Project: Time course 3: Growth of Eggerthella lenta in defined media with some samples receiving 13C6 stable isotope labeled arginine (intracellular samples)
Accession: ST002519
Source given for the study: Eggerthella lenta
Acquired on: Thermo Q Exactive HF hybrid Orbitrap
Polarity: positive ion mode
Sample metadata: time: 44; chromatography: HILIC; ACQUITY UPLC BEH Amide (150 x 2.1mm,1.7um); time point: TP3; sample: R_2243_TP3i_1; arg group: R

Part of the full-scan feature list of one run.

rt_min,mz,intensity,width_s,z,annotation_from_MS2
2.99,97.969,5.1e6,5,-,
2.99,100.076,2.8e6,11,-,
2.99,88.076,1.1e6,83,-,C4H10NO+
2.99,143.959,1.0e6,86,-,
3.00,87.092,1.2e6,14,-,C4H11N2+
3.01,271.275,1.0e6,6,1,
3.04,146.981,4.0e6,14,-,
3.08,141.959,2.2e7,7,-,
3.08,97.969,5.0e6,7,-,
3.15,144.982,8.4e6,28,-,
3.15,97.969,4.8e6,3,-,
3.15,100.076,2.7e6,3,-,
3.16,301.285,4.3e6,6,1,
3.20,138.092,3.3e7,14,1,C8H12NO+
3.20,97.969,4.6e6,3,-,
3.20,87.092,1.1e6,7,-,
3.24,141.959,2.2e7,10,-,
3.24,97.969,4.8e6,5,-,
3.25,98.512,8.4e5,12,-,
3.28,87.092,1.1e6,3,-,
3.29,100.076,2.8e6,8,-,
3.33,97.969,4.6e6,8,-,
3.40,100.076,2.7e6,6,-,
3.41,141.959,2.1e7,7,-,
3.41,102.128,1.3e6,7,1,C6H16N+
3.41,87.092,1.1e6,14,-,
3.45,118.086,1.3e6,3,-,
3.46,97.969,4.5e6,3,-,
3.49,97.969,4.3e6,3,-,
3.57,141.959,2.1e7,3,-,
3.57,97.969,4.7e6,9,-,
3.57,72.081,8.2e5,7,-,
3.58,100.076,2.8e6,4,-,
3.59,158.027,6.0e6,8,-,
3.59,159.969,3.3e6,29,-,
3.60,144.982,7.2e6,12,-,
3.60,118.086,1.3e6,9,-,
3.60,87.092,1.2e6,14,-,
3.61,100.076,2.7e6,5,-,
3.62,158.118,2.0e6,259,-,C8H16NO2+
3.69,97.969,4.0e6,3,-,
3.77,141.959,2.0e7,7,-,
3.77,144.982,6.8e6,7,-,
3.77,158.027,5.4e6,9,-,
3.77,97.969,4.4e6,7,-,
3.77,146.981,3.1e6,7,-,
3.81,118.123,9.5e6,8,1,C6H16NO+
3.85,158.027,5.8e6,18,-,
3.87,144.982,6.4e6,5,-,
3.87,146.981,3.0e6,5,-,
3.87,87.092,1.2e6,10,-,C4H11N2+
3.88,141.959,1.9e7,5,-,
3.88,97.969,4.0e6,5,-,
3.95,118.086,1.3e6,7,-,
3.95,141.959,1.9e7,3,-,
3.95,144.982,6.3e6,16,-,
3.95,97.969,4.1e6,8,-,
3.95,146.981,2.9e6,67,-,
3.95,87.092,1.1e6,9,-,C4H11N2+
4.06,141.959,2.0e7,6,-,
4.06,87.092,1.2e6,8,-,
4.07,118.086,1.3e6,11,-,
4.07,72.081,8.4e5,29,-,
4.10,141.959,2.1e7,6,-,
4.10,100.076,2.7e6,26,-,
4.18,97.969,4.9e6,8,-,
4.19,100.076,2.7e6,12,-,
4.19,87.092,1.3e6,4,-,
4.22,97.969,5.1e6,4,-,
4.23,141.959,2.4e7,5,-,
4.23,331.206,4.4e6,23,1,C16H31N2O3S+
4.29,97.969,5.7e6,3,-,
4.29,130.087,1.1e6,8,1,C6H12NO2+
4.31,87.092,1.4e6,8,-,
4.31,69.045,1.1e6,6,1,
4.35,97.969,5.8e6,4,-,
4.38,141.959,2.8e7,9,-,
4.38,100.076,2.6e6,7,-,
4.39,72.081,8.5e5,18,-,
4.42,141.959,2.9e7,2,-,
4.45,159.969,4.6e6,56,-,
4.45,75.100,1.0e6,6,-,
4.46,97.969,6.8e6,8,-,
4.46,144.982,5.5e6,19,-,
4.46,100.076,2.7e6,5,-,
4.46,87.092,1.5e6,9,-,
4.48,75.100,1.1e6,5,-,
4.50,118.086,1.3e6,9,-,
4.51,143.959,8.6e5,17,-,
4.53,118.087,8.7e5,3,-,
4.58,143.959,8.1e5,7,-,
4.59,75.100,9.5e5,5,-,
4.59,98.512,9.3e5,20,-,
4.60,97.969,6.8e6,3,1,
4.61,141.959,3.2e7,4,-,
4.61,144.982,5.0e6,9,-,
4.61,317.190,9.6e5,18,1,C15H29N2O3S+
4.61,105.070,8.3e5,7,1,
4.62,100.076,2.6e6,3,-,
4.65,87.092,1.2e6,3,-,
4.67,87.092,1.7e6,8,1,
4.67,118.086,1.3e6,9,-,
4.67,72.081,8.3e5,11,-,
4.67,138.996,3.3e6,60,-,
4.67,100.076,2.6e6,6,-,
4.67,328.916,1.9e6,63,-,
4.72,158.027,6.8e6,51,-,
4.72,287.889,4.2e6,58,-,
4.73,118.123,7.3e6,5,1,
4.74,141.959,3.1e7,4,-,
4.78,114.066,1.5e6,5,1,
4.79,97.969,7.1e6,6,-,
4.79,113.964,3.6e6,33,1,
4.79,100.076,2.6e6,12,-,
4.81,72.081,9.3e5,3,-,
4.82,87.092,1.8e6,7,-,
4.82,140.962,1.1e6,71,-,
4.83,141.959,3.1e7,11,-,
4.83,144.982,5.1e6,21,-,
4.86,268.104,8.4e5,5,1,Adenosine; C10H13N5O4 [M+H]+
4.95,97.969,6.7e6,9,-,
4.95,214.080,8.6e5,7,-,
4.97,100.112,2.6e7,5,1,Cyclohexylamine; C6H13N [M+H]+
4.97,83.086,8.5e5,5,1,
4.99,98.512,1.9e6,5,-,
4.99,87.092,1.9e6,5,-,C4H11N2+
4.99,110.020,8.6e5,2,-,
5.00,118.086,1.4e6,15,-,
5.00,72.081,8.1e5,2,-,
5.03,98.512,2.0e6,3,-,
5.04,89.042,5.8e6,4,1,C4H9S+
5.04,106.069,4.1e6,3,1,C4H12NS+
5.06,97.969,5.5e6,3,-,
5.07,141.959,2.4e7,2,-,
5.09,98.512,2.1e6,7,-,
5.09,110.020,8.7e5,3,-,
5.10,104.107,6.9e6,4,1,C5H14NO [M]+
5.12,104.107,6.4e6,6,1,C5H14NO [M]+
5.14,146.118,6.6e6,4,1,
5.14,124.087,1.0e6,63,-,C6H10N3+
5.15,97.969,5.0e6,13,-,
5.15,144.982,3.9e6,5,-,
5.15,100.076,2.7e6,16,-,
5.16,75.100,8.4e5,4,-,
5.19,302.197,1.2e6,4,1,
5.22,144.982,3.6e6,15,-,
5.22,110.020,9.0e5,10,-,
5.22,75.100,8.0e5,2,-,
5.23,100.076,2.7e6,9,-,
5.23,72.081,9.2e5,49,-,
5.24,158.154,1.2e6,4,1,
5.25,158.027,6.7e6,21,-,
5.36,118.087,1.1e6,3,-,
5.38,116.071,1.0e6,3,-,C5H9NO2 [M+H]+
5.39,202.180,4.1e6,3,1,4-Hydroxy-1-(2-hydroxyethyl)-2;2;6;6-tetramethylpiperidine; C11H23NO2 [M+H]+
5.39,97.969,3.6e6,7,-,
5.39,118.086,1.5e6,4,-,
5.45,141.959,1.5e7,5,-,
5.45,100.076,2.7e6,21,-,
5.46,116.071,9.6e5,12,-,C5H9NO2 [M+H]+
5.49,118.086,1.5e6,15,-,
5.49,228.106,1.3e6,5,1,C11H18NO2S+
5.51,121.065,1.2e6,3,1,C8H9O+
5.58,90.091,8.3e5,3,-,
5.61,141.959,1.1e7,3,-,
5.61,88.076,1.1e6,2,-,C4H10NO+
5.65,70.065,3.5e6,2,1,
5.65,88.076,2.4e6,2,1,C4H10NO+
5.65,199.181,8.2e5,4,1,
5.66,131.101,1.8e6,4,-,
5.67,112.087,4.0e6,4,1,C5H10N3+
5.68,70.065,3.7e6,5,1,
5.69,141.959,1.0e7,10,-,
5.69,100.076,2.4e6,3,-,
5.69,97.969,2.1e6,7,-,
5.69,185.165,1.9e6,3,1,C10H21N2O+
5.69,118.086,1.5e6,7,-,
5.69,70.065,1.9e6,2,-,
5.74,158.027,6.8e6,35,-,
5.76,100.076,2.4e6,4,-,
5.77,222.116,3.0e6,4,1,C9H20NO3S+
5.77,116.071,1.0e6,23,-,C5H9NO2 [M+H]+
5.78,134.118,1.1e6,11,1,C6H16NO2+
5.81,162.113,1.0e6,6,1,C7H16NO3+
5.85,141.959,7.4e6,4,-,
5.88,100.076,2.5e6,22,-,
5.88,275.143,1.9e6,8,1,C12H23N2O3S+
5.92,158.027,6.3e6,13,-,
5.92,97.969,1.4e6,6,-,
5.97,72.081,8.0e5,6,-,
5.98,97.969,1.3e6,3,-,
6.00,97.969,1.2e6,5,-,
6.04,141.959,5.3e6,4,-,
6.11,158.027,6.7e6,3,-,
6.11,141.959,4.9e6,14,-,
6.13,97.969,9.9e5,16,-,
6.16,72.081,8.4e5,4,-,
6.17,116.082,5.4e6,3,1,C4H10N3O+
6.17,60.056,2.4e6,2,-,
6.17,243.183,1.5e6,3,2,
6.17,120.102,8.8e5,4,1,C5H14NO2+
6.18,116.071,1.0e6,12,-,C5H9NO2 [M+H]+
6.19,100.076,2.3e6,6,-,
6.20,60.056,1.8e7,2,1,
6.27,158.027,6.8e6,10,-,
6.29,76.076,1.2e6,3,1,
6.30,100.076,2.3e6,7,-,
6.35,214.080,1.1e6,39,-,
6.43,164.128,5.7e6,4,1,C7H18NO3+
6.46,118.086,2.0e6,55,-,
6.46,116.071,1.1e6,8,-,
6.51,158.027,6.4e6,5,-,
6.52,87.092,4.3e6,67,-,C4H11N2+
6.52,150.113,8.8e5,4,1,
6.55,72.081,8.6e5,10,-,
6.57,158.027,6.1e6,31,-,
6.57,87.092,4.1e6,2,1,
6.58,116.071,1.0e6,10,-,
6.59,75.100,1.0e6,6,1,
6.65,87.092,3.8e6,3,1,
6.67,75.100,1.3e6,4,-,
6.79,188.071,8.1e6,3,1,
6.80,116.071,9.1e5,4,-,
6.81,166.086,1.0e8,3,1,C9H12NO2+
6.81,120.081,3.2e7,3,1,C8H10N+
6.81,103.054,2.2e6,3,1,
6.82,241.998,8.0e6,3,1,
6.83,100.076,1.5e6,4,-,
6.86,122.925,1.4e7,5,1,
6.86,252.046,7.1e6,6,1,
6.86,206.886,2.4e6,4,1,
6.86,290.848,1.9e6,8,1,
6.93,208.014,1.8e6,3,1,
6.93,100.076,1.6e6,8,-,
6.94,132.102,2.8e8,4,1,
6.94,87.100,4.1e6,4,1,
6.94,116.071,1.4e6,6,-,
6.94,133.099,1.2e6,4,1,
6.96,106.086,3.2e6,4,1,
7.00,106.086,1.1e6,4,-,
7.02,100.076,1.4e6,7,-,
7.06,133.106,9.2e5,3,-,
7.09,116.071,8.4e5,4,-,
7.13,132.102,7.1e7,4,1,
7.13,118.086,6.8e6,4,1,
7.13,133.105,4.8e6,4,1,
7.13,69.070,1.0e6,4,1,
7.14,158.027,4.8e6,5,-,
7.14,100.076,1.4e6,4,-,
7.15,115.087,1.1e7,2,1,C5H11N2O+
7.15,116.071,1.4e6,6,-,
7.18,100.076,1.3e6,3,-,
7.24,158.027,4.3e6,9,-,
7.24,100.076,1.4e6,11,-,
7.24,116.071,1.4e6,5,-,
7.24,115.087,9.6e5,4,-,C5H11N2O+
7.28,118.065,2.5e6,5,-,
7.33,158.027,4.2e6,7,-,
7.33,116.071,1.5e6,6,-,
7.34,133.032,5.7e6,4,1,C5H9O2S+
7.36,150.059,2.8e7,4,1,Methionine; C5H11NO2S [M+H]+
7.36,104.053,1.6e6,4,1,C4H10NS+
7.38,116.071,1.4e6,2,-,
7.38,123.055,1.3e6,3,1,C6H7N2O+
7.38,100.076,1.3e6,2,-,
7.48,214.085,1.0e6,7,-,
7.55,146.093,2.2e6,4,1,4-guanidinobutanoic acid; C5H11N3O2 [M+H]+
7.60,132.113,2.0e6,3,1,
7.62,115.087,1.6e6,8,-,C5H11N2O+
7.62,100.076,1.1e6,3,-,
7.65,182.082,1.2e6,6,1,C9H12NO3+
7.66,72.081,7.2e6,4,-,
7.66,160.035,6.4e6,3,-,
7.66,70.065,6.0e6,3,-,
7.66,90.977,3.0e6,4,-,
7.67,116.071,1.6e8,4,1,
7.67,226.952,4.5e6,5,1,
7.67,236.072,1.8e6,5,1,
7.67,158.964,1.2e6,5,-,
7.68,228.022,1.5e6,6,-,
7.69,162.050,3.9e6,5,1,
7.70,118.086,4.9e7,7,1,
7.70,119.090,2.8e6,6,1,
7.71,116.071,2.4e8,5,1,
7.71,160.035,9.5e6,4,1,
7.71,158.093,1.6e6,7,1,
7.71,117.068,8.4e5,7,-,
7.72,72.081,1.0e7,3,1,
7.75,72.081,5.4e6,3,-,
7.75,118.065,3.3e6,5,-,
7.76,87.092,1.9e6,32,-,C4H11N2+
7.81,72.081,2.6e6,6,-,
7.84,122.081,6.8e6,3,1,
7.87,118.086,5.3e6,2,-,
7.95,158.027,6.6e6,26,-,
8.00,152.071,3.1e6,8,1,C8H10NO2+
8.00,214.101,9.7e5,36,-,
8.02,132.077,8.6e5,3,1,
8.04,217.130,1.0e6,3,-,
8.11,214.085,2.0e6,7,-,
8.16,241.101,1.0e6,8,1,C11H17N2O2S+
8.19,74.060,8.7e6,2,1,
8.19,116.071,4.8e6,5,-,
8.19,100.076,2.0e6,4,-,
8.20,120.066,1.1e8,4,1,C4H10NO3+
8.20,102.055,1.7e7,4,1,
8.20,142.048,3.6e6,4,1,
8.20,175.108,1.8e6,4,1,
8.20,74.060,1.1e7,3,1,
8.21,203.114,2.2e6,4,1,C7H15N4O3+
8.25,214.080,1.3e6,11,-,
8.26,233.107,2.7e6,7,1,
8.27,118.065,3.2e6,3,-,
8.27,87.092,1.3e6,14,-,
8.27,72.081,1.1e6,21,-,
8.28,100.076,2.0e6,4,-,
8.29,157.170,5.5e6,4,1,
8.32,158.027,6.7e6,24,-,
8.32,217.130,1.1e6,3,1,C8H17N4O3+
8.33,175.108,2.8e6,3,1,
8.37,120.066,1.2e6,6,-,
8.39,141.001,2.9e6,59,-,
8.41,87.092,8.9e5,3,-,
8.51,87.092,9.2e5,5,-,
8.52,218.125,1.2e7,3,1,C7H16N5O3+
8.52,214.099,1.4e6,28,-,
8.53,169.059,2.9e6,6,1,
8.55,158.027,6.7e6,5,-,
8.58,147.077,2.8e7,7,1,Glutamine; C5H10N2O3 [M+H]+
8.58,130.050,1.3e7,7,1,
8.58,60.045,2.9e6,2,1,
8.58,88.039,1.8e6,2,1,
8.58,84.044,1.7e6,3,-,
8.58,258.110,1.4e6,4,1,C8H21NO6P+
8.58,217.155,1.2e6,4,1,
8.59,106.050,3.6e7,3,1,C3H7NO3 [M+H]+
8.59,107.053,1.0e6,3,-,
8.60,176.103,1.7e6,4,1,Citrulline; C6H13N3O3 [M+H]+
8.60,128.032,1.2e6,3,-,
8.61,100.076,2.2e6,26,-,
8.63,106.050,8.8e6,3,1,C3H7NO3 [M+H]+
8.70,148.061,2.3e7,3,1,glutamic acid; C5H9NO4 [M+H]+
8.70,130.050,4.2e6,3,1,
8.70,84.045,2.0e6,2,1,C4H6NO+
8.70,102.055,8.1e5,3,-,
8.72,237.160,3.1e6,4,1,C13H21N2O2+
8.74,115.087,3.0e6,2,-,
8.75,158.027,7.1e6,19,-,
8.76,176.103,4.0e8,4,1,
8.76,159.077,1.5e8,4,1,
8.76,351.199,1.8e7,5,1,C12H27N6O6+
8.76,113.071,1.1e7,4,1,C5H9N2O+
8.76,116.071,4.4e6,6,1,
8.76,177.100,4.0e6,4,1,
8.76,70.065,2.3e6,4,1,
8.76,114.055,1.6e6,4,1,
8.77,160.074,9.5e5,4,-,
8.82,115.087,2.3e6,5,-,
8.82,373.181,2.3e6,5,1,C12H26N6NaO6+
8.82,70.065,1.0e6,5,-,
8.84,131.129,7.3e6,4,1,C5H14N4 [M+H]+
8.84,113.071,1.6e6,5,-,C5H9N2O+
8.84,214.060,1.3e6,7,1,
8.85,198.085,1.0e7,6,1,
8.87,100.076,2.3e6,22,-,
8.87,115.087,1.9e6,4,-,C5H11N2O+
8.87,72.081,1.0e6,21,-,
8.88,365.106,2.2e6,3,1,
8.88,87.092,8.9e5,8,-,
8.91,158.027,7.4e6,4,-,
8.91,77.039,8.1e5,3,1,
8.99,158.027,7.1e6,15,-,
8.99,141.001,3.0e6,33,-,
9.13,352.064,2.1e6,4,1,C11H18N3O6S2+
9.13,116.071,1.7e6,16,-,C5H10NO2+
9.13,214.102,1.2e6,66,-,
9.13,115.087,9.0e5,16,-,C5H11N2O+
9.16,118.086,2.8e6,4,-,
9.16,100.076,2.0e6,4,-,
9.22,87.092,8.0e5,3,-,
9.25,158.027,7.1e6,8,-,
9.27,98.984,1.0e6,5,-,
9.31,144.982,1.7e6,13,1,
9.32,116.071,1.4e6,4,-,C5H10NO2+
9.34,116.071,1.1e6,2,-,C5H10NO2+
9.37,72.081,9.2e5,36,-,
9.39,156.077,2.2e7,5,1,histidine; C6H9N3O2 [M+H]+
9.39,110.071,1.9e6,4,1,C5H8N3+
9.41,116.071,4.6e6,2,1,C5H10NO2+
9.43,175.119,9.3e8,4,1,
9.43,176.117,1.3e7,4,1,
9.43,158.093,3.6e6,4,1,
9.43,523.343,1.5e6,3,1,
9.44,349.231,2.5e7,3,1,C12H29N8O4+
9.46,175.078,1.7e6,4,-,
9.50,214.100,1.2e6,22,-,
9.51,77.039,8.0e5,10,-,
9.53,147.113,2.3e7,4,1,
9.53,130.087,6.7e6,4,1,C6H12NO2+
9.53,84.081,1.7e6,4,1,
